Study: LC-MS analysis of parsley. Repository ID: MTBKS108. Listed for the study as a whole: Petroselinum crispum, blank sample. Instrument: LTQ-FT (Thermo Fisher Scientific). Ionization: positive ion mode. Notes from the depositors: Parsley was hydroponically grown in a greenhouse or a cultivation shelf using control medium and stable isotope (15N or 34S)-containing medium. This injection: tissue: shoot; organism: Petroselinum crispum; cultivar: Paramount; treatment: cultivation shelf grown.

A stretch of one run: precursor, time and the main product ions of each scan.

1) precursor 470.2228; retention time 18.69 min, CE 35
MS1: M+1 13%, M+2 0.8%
BEGIN PEAKS
* 245.0565 40
* 263.0653 40
* 277.0764 69
* 279.2529 26
* 323.0294 278
* 334.8072 23
* 365.2661 25
* 379.0438 143
* 381.0925 24
* 389.1605 22
* 397.2502 37
* 403.6654 23
* 407.2036 21
* 413.4129 21
* 425.1772 999
* 453.0528 47
END PEAKS

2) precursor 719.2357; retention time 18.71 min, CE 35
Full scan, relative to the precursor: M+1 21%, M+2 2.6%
BEGIN PEAKS
* 438.9857 703
* 510.9559 923
* 527.4484 997
* 585.3275 938
* 614.4176 999
* 668.2493 999
END PEAKS

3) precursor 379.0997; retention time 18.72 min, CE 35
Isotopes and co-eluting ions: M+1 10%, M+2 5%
BEGIN PEAKS
* 129.9338 75
* 201.1526 55
* 218.1501 55
* 289.3159 112
* 292.0630 75
* 308.2973 44
* 323.8596 65
* 334.0330 70
* 336.1132 999
* 359.8695 55
* 362.3883 170
END PEAKS

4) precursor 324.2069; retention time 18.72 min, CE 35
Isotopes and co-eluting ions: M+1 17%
BEGIN PEAKS
* 212.0997 28
* 268.1583 999
END PEAKS

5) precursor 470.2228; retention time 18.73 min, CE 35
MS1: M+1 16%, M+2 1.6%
BEGIN PEAKS
* 217.1880 20
* 245.2388 90
* 263.2692 33
* 277.0435 30
* 323.0051 138
* 335.0711 61
* 363.1510 21
* 367.0192 79
* 377.3896 28
* 379.0974 92
* 382.7715 22
* 407.3154 34
* 425.0589 999
* 453.1994 89
END PEAKS

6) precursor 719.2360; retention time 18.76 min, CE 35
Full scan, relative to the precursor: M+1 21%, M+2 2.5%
BEGIN PEAKS
* 457.5218 273
* 510.8391 296
* 543.0471 249
* 548.5742 391
* 585.2446 999
* 637.8452 510
* 674.5475 599
END PEAKS

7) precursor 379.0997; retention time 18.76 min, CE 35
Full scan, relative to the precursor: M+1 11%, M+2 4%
BEGIN PEAKS
* 233.0128 50
* 246.0105 56
* 249.0128 68
* 250.0588 150
* 251.2099 73
* 291.7508 86
* 295.2243 81
* 333.9913 97
* 335.9352 999
* 338.8974 103
* 362.6996 44
END PEAKS

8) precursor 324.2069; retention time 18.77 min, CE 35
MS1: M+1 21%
BEGIN PEAKS
* 212.1167 35
* 268.1313 999
END PEAKS

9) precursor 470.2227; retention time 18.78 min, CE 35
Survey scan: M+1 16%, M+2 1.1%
BEGIN PEAKS
* 197.0957 22
* 219.1054 21
* 227.0635 30
* 263.2202 22
* 277.1224 51
* 318.9330 22
* 323.0183 141
* 336.1186 54
* 337.1124 32
* 364.9909 38
* 374.3096 20
* 379.2459 74
* 404.8698 55
* 425.1836 999
* 442.4146 44
* 453.3695 66
END PEAKS

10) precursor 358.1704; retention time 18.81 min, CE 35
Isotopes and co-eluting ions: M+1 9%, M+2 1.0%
BEGIN PEAKS
* 106.0546 26
* 114.9094 34
* 179.1188 22
* 208.7807 94
* 258.7880 249
* 271.1963 26
* 294.3441 119
* 295.0154 723
* 296.1660 61
* 339.9470 287
* 340.7106 999
END PEAKS

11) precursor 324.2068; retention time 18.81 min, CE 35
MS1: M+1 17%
BEGIN PEAKS
* 212.0917 29
* 268.1192 999
END PEAKS

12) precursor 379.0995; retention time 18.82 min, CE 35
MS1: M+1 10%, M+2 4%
BEGIN PEAKS
* 181.7915 82
* 216.0213 47
* 217.1207 89
* 251.0564 132
* 283.9471 68
* 292.1535 181
* 333.2484 61
* 334.6609 111
* 336.0285 999
* 349.9165 54
* 361.2220 116
END PEAKS

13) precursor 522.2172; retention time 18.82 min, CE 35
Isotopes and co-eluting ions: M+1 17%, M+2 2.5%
BEGIN PEAKS
* 165.0018 156
* 165.9865 67
* 182.0104 999
* 183.0665 628
* 200.1411 35
* 263.7955 55
* 285.2667 86
* 314.2563 135
* 315.2656 43
* 352.6770 47
* 393.1993 59
* 418.9435 202
* 455.4621 43
* 478.6732 35
* 486.7386 63
* 492.5812 72
* 505.1698 137
* 506.2299 51
END PEAKS

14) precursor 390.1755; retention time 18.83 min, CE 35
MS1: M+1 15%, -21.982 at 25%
BEGIN PEAKS
* 122.9192 101
* 138.1729 44
* 162.9930 235
* 182.1247 710
* 227.9598 88
* 240.1129 75
* 241.1755 44
* 255.0164 177
* 277.9203 85
* 286.1995 999
* 294.1407 177
* 301.9840 200
* 302.7368 93
* 315.3384 39
* 324.1750 57
* 358.1847 48
* 361.2034 62
* 368.4463 48
* 370.8196 39
* 372.2241 57
* 377.9514 57
END PEAKS

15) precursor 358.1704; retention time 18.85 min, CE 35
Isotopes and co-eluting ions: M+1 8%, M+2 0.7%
BEGIN PEAKS
* 114.8807 49
* 163.0287 25
* 208.8503 120
* 258.8809 291
* 294.9118 999
* 335.2367 22
* 341.1051 249
END PEAKS

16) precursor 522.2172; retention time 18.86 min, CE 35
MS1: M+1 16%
BEGIN PEAKS
* 165.1139 206
* 165.9628 49
* 182.0882 999
* 183.1042 361
* 314.2840 76
* 353.1976 60
* 375.4225 59
* 389.2532 45
* 424.9882 27
* 456.5089 84
* 495.0294 67
* 495.7161 31
* 504.3690 81
END PEAKS

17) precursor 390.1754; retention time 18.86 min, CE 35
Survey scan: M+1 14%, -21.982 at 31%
BEGIN PEAKS
* 162.8852 95
* 165.1595 95
* 182.0656 992
* 193.1068 52
* 208.9904 165
* 224.0639 71
* 249.2812 70
* 255.0776 191
* 275.9337 58
* 278.2093 76
* 285.0267 64
* 286.0754 999
* 288.8347 59
* 292.3173 89
* 293.9853 247
* 301.9827 641
* 312.8588 285
* 313.8859 182
* 323.6588 52
* 327.9131 76
* 336.3723 101
* 344.3087 83
* 346.3846 76
* 349.3724 70
* 360.1153 107
* 372.2193 82
END PEAKS

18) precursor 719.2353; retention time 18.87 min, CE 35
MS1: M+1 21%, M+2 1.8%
BEGIN PEAKS
* 392.9526 336
* 495.3033 474
* 557.7824 999
END PEAKS

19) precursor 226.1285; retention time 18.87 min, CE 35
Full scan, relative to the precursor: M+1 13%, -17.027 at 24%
BEGIN PEAKS
* 162.8699 121
* 180.0193 50
* 184.9341 31
* 208.9769 999
* 210.0331 28
END PEAKS

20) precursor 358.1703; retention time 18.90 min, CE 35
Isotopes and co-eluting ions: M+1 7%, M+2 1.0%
BEGIN PEAKS
* 115.0207 30
* 150.0123 26
* 208.8375 53
* 258.7932 235
* 294.3586 133
* 295.0109 733
* 296.3698 46
* 312.1893 28
* 340.6613 999
END PEAKS

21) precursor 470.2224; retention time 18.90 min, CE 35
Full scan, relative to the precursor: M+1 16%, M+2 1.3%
BEGIN PEAKS
* 233.1839 38
* 321.7149 27
* 335.8477 33
* 346.0971 30
* 366.7175 33
* 411.4745 38
* 413.4885 21
* 424.1269 999
* 451.1949 24
* 455.2956 58
END PEAKS

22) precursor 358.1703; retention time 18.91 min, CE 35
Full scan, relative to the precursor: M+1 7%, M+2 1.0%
BEGIN PEAKS
* 101.9911 61
* 198.0978 95
* 212.1641 56
* 216.1698 71
* 256.1910 76
* 259.2222 61
* 271.0341 143
* 271.7885 50
* 276.9525 66
* 286.3550 87
* 294.2385 87
* 296.0543 87
* 296.7681 66
* 306.1485 129
* 307.0389 138
* 314.1741 66
* 315.3098 122
* 316.3382 71
* 322.8130 76
* 324.3753 108
* 325.0663 999
* 337.1785 373
* 342.3895 960
* 343.0266 914
END PEAKS

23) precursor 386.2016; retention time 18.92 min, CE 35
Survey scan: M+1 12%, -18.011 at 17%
BEGIN PEAKS
* 127.0139 230
* 177.1286 369
* 202.9718 205
* 243.2592 350
* 257.2586 450
* 284.0586 229
* 297.1702 420
* 300.2213 252
* 314.2906 253
* 324.2216 925
* 324.8425 230
* 327.3085 349
* 328.2341 329
* 340.1908 999
* 344.9888 397
* 368.2640 633
END PEAKS

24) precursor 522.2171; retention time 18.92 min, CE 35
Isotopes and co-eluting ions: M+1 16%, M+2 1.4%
BEGIN PEAKS
* 165.0779 384
* 166.0456 119
* 182.0653 999
* 183.0719 524
* 227.1594 48
* 290.9395 115
* 419.0616 167
* 463.0188 39
END PEAKS

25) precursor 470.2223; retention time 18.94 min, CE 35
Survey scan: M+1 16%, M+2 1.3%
BEGIN PEAKS
* 344.1289 47
* 350.1835 39
* 423.0026 60
* 424.0951 999
* 434.1377 47
END PEAKS

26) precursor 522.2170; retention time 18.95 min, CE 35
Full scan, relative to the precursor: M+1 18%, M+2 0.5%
BEGIN PEAKS
* 165.0301 185
* 182.0630 999
* 313.9440 26
END PEAKS

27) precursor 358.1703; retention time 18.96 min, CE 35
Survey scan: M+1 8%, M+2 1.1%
BEGIN PEAKS
* 107.1200 38
* 165.9613 48
* 179.8578 45
* 191.0886 38
* 210.8941 86
* 250.1007 61
* 256.1079 35
* 265.9890 25
* 272.1677 167
* 287.1293 28
* 288.3496 83
* 289.1434 55
* 294.2052 218
* 297.2785 189
* 298.2062 35
* 301.2366 45
* 307.1691 45
* 315.3274 100
* 324.3919 136
* 325.0200 721
* 330.1518 102
* 337.1767 64
* 342.6831 999
END PEAKS

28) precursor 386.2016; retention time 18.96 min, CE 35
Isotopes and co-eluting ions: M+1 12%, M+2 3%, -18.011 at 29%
BEGIN PEAKS
* 118.9262 192
* 199.9631 322
* 254.1952 142
* 257.1523 192
* 258.7394 192
* 263.1679 162
* 281.2664 715
* 295.1035 517
* 298.0272 242
* 326.2139 225
* 329.9707 242
* 341.3547 225
* 355.7451 275
* 357.0885 177
* 366.1233 258
* 367.4209 333
* 368.1622 999
* 369.1603 292
END PEAKS

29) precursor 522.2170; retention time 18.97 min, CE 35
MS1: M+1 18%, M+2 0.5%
BEGIN PEAKS
* 165.0031 125
* 182.0548 999
* 284.7389 38
* 289.0923 26
* 329.2115 35
* 360.8717 42
* 362.2928 33
* 377.4001 38
* 389.9838 28
* 419.2237 70
* 428.0306 71
END PEAKS

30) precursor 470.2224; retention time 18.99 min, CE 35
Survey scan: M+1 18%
BEGIN PEAKS
* 190.9941 41
* 302.7000 52
* 336.2068 63
* 344.2836 59
* 366.1331 33
* 378.3032 139
* 424.0940 999
END PEAKS
